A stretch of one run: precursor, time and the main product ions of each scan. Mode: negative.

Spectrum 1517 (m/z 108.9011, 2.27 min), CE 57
strong (>30%): 108.9010
medium (5-30%): 52.0388

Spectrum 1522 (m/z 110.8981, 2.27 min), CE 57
strong (>30%): 60.1317 64.1992 84.0124 110.8981

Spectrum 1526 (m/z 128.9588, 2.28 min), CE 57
strong (>30%): 61.5823 83.5135 88.3442

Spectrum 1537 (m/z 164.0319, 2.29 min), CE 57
strong (>30%): 72.0082 147.0445

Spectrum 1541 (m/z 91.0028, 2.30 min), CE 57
strong (>30%): 52.9576 54.5692 76.2728

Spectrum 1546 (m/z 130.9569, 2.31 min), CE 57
strong (>30%): 59.7910 64.7334 97.9705 98.0164

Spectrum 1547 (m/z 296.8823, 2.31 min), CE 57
strong (>30%): 128.9587
weak (<5%): 70.7524 74.0987 94.6484 203.6353

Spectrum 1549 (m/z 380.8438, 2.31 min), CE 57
strong (>30%): 128.9588
medium (5-30%): 54.1188 54.5558 66.1440 68.7751 69.5936 80.2738 96.8361 98.5790 118.3701 201.8607 240.6829

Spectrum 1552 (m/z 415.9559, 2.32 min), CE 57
strong (>30%): 93.0679 100.8575 309.2022 328.7924

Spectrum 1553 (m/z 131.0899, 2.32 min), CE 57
strong (>30%): 131.0902
weak (<5%): 58.3186 89.8252 113.4556

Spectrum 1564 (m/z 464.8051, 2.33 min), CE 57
strong (>30%): 67.4259 79.3133 86.4902 92.6459 128.9588

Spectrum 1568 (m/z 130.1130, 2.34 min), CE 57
strong (>30%): 73.6049 79.8048

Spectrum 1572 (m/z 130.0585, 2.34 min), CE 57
strong (>30%): 53.1810 53.6075 59.3454 76.0615

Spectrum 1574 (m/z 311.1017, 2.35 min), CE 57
strong (>30%): 227.1397
medium (5-30%): 104.9425 175.1952 183.1487

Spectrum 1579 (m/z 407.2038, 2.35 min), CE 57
strong (>30%): 227.1399
medium (5-30%): 52.3825 53.1789 141.6292 183.1503 325.5179

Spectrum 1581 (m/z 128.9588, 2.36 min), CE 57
strong (>30%): 60.6886 72.8911 75.4139

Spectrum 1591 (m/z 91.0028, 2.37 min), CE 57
strong (>30%): 58.1855 59.2351 65.7267

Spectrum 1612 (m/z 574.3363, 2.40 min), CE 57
strong (>30%): 114.0552 574.3357
medium (5-30%): 65.1112 79.6483 94.4539 94.7644 95.3072 194.6428 212.5654 257.3405 262.6812 302.5503 396.8737 425.5984

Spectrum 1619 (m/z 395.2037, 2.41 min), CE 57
strong (>30%): 215.1394
medium (5-30%): 116.9874 131.1003 148.8101

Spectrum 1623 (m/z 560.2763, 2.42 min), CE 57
strong (>30%): 194.0033 224.0439 227.1368 516.2506 560.2746
medium (5-30%): 259.0201

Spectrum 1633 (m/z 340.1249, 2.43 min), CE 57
strong (>30%): 74.0237 116.0347 160.0608
medium (5-30%): 98.0234 157.9240

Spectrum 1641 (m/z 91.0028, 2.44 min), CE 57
strong (>30%): 51.0960 56.7421

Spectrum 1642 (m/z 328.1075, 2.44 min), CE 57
strong (>30%): 71.0129 89.0234 95.9101 148.0427 260.2211

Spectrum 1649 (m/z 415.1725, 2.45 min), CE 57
strong (>30%): 235.1089
medium (5-30%): 51.2873 57.5778 78.8878 80.1830 118.4806 270.9205

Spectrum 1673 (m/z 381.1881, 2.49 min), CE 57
strong (>30%): 201.1238
medium (5-30%): 50.1226 52.8782 160.3282 209.3061 287.3882 300.4844 335.3006 371.7119

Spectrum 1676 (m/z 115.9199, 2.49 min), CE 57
strong (>30%): 99.9249 115.9198

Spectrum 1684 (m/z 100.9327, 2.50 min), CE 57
strong (>30%): 100.9324
medium (5-30%): 52.9439

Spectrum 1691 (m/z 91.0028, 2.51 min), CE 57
strong (>30%): 51.3046 75.8831

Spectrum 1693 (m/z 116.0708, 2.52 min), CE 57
strong (>30%): 99.9250 116.0709

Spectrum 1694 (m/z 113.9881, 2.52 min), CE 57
strong (>30%): 96.8075 97.9309

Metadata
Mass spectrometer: Thermo Q Exactive HF hybrid Orbitrap
Medium: Brain Heart Infusion
Treatment: vehicle (DMSO)
Dose: 20 µM
Material: bacterial growth medium
Run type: medium control
This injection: chromatography: HILIC; ACQUITY UPLC BEH Amide (150 x 2.1mm,1.7um)
Study: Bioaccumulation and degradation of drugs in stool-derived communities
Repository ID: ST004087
